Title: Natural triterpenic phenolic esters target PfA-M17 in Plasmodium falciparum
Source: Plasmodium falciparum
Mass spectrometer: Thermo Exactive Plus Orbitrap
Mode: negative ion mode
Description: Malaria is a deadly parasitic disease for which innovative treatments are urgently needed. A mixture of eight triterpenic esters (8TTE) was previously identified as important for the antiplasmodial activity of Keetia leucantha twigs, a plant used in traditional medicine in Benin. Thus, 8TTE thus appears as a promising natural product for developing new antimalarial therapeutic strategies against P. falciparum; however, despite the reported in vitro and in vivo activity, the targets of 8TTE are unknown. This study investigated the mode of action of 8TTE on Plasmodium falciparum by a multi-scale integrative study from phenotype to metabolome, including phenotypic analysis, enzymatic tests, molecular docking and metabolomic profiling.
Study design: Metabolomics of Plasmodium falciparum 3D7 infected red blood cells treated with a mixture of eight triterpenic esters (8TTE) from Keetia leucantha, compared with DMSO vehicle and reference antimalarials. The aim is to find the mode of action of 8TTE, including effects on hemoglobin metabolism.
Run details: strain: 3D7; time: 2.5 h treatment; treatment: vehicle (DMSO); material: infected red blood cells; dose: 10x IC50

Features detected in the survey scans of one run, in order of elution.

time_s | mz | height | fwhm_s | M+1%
464 | 179.055 | 1.4e6 | 3 | 6
464 | 134.894 | 1.1e6 | 10 | -
464 | 203.066 | 6.2e5 | 4 | 9
464 | 90.027 | 3.9e6 | 3 | 2
464 | 201.037 | 3.5e6 | 3 | 7
464 | 187.000 | 2.1e6 | 5 | 4
464 | 119.034 | 1.4e6 | 11 | 6
464 | 259.021 | 8.3e5 | 8 | 6
464 | 187.041 | 3.8e5 | 3 | -
465 | 146.982 | 4.0e6 | 5 | 4
465 | 103.040 | 1.7e6 | 3 | -
465 | 128.035 | 1.8e6 | 2 | -
467 | 94.980 | 7.4e5 | 5 | -
468 | 171.999 | 3.3e6 | 5 | -
468 | 216.091 | 2.7e6 | 35 | 9
468 | 171.995 | 7.4e5 | 5 | -
468 | 250.157 | 5.5e5 | 29 | 13
468 | 228.954 | 5.2e5 | 5 | -
469 | 164.011 | 1.4e6 | 5 | 7
469 | 152.001 | 7.0e5 | 6 | -
470 | 144.029 | 1.4e6 | 5 | 6
470 | 185.993 | 8.9e5 | 5 | 6
470 | 126.019 | 8.5e5 | 5 | -
470 | 210.037 | 7.5e5 | 5 | 7
470 | 226.011 | 7.4e5 | 5 | 6
471 | 206.982 | 4.9e5 | 6 | -
471 | 268.982 | 8.8e5 | 6 | -
471 | 343.018 | 4.2e5 | 5 | -
472 | 228.964 | 1.2e6 | 6 | 4
472 | 253.008 | 1.0e6 | 6 | 5
472 | 286.151 | 5.5e5 | 38 | -
473 | 116.972 | 2.3e6 | 8 | -
473 | 185.056 | 1.0e6 | 5 | 8
473 | 197.057 | 4.1e5 | 39 | -
473 | 146.045 | 4.0e5 | 59 | -
474 | 265.167 | 9.1e5 | 39 | 12
475 | 94.925 | 1.0e6 | 42 | -
475 | 284.154 | 8.5e5 | 39 | 15
475 | 272.154 | 4.2e5 | 36 | -
475 | 92.927 | 1.6e6 | 32 | -
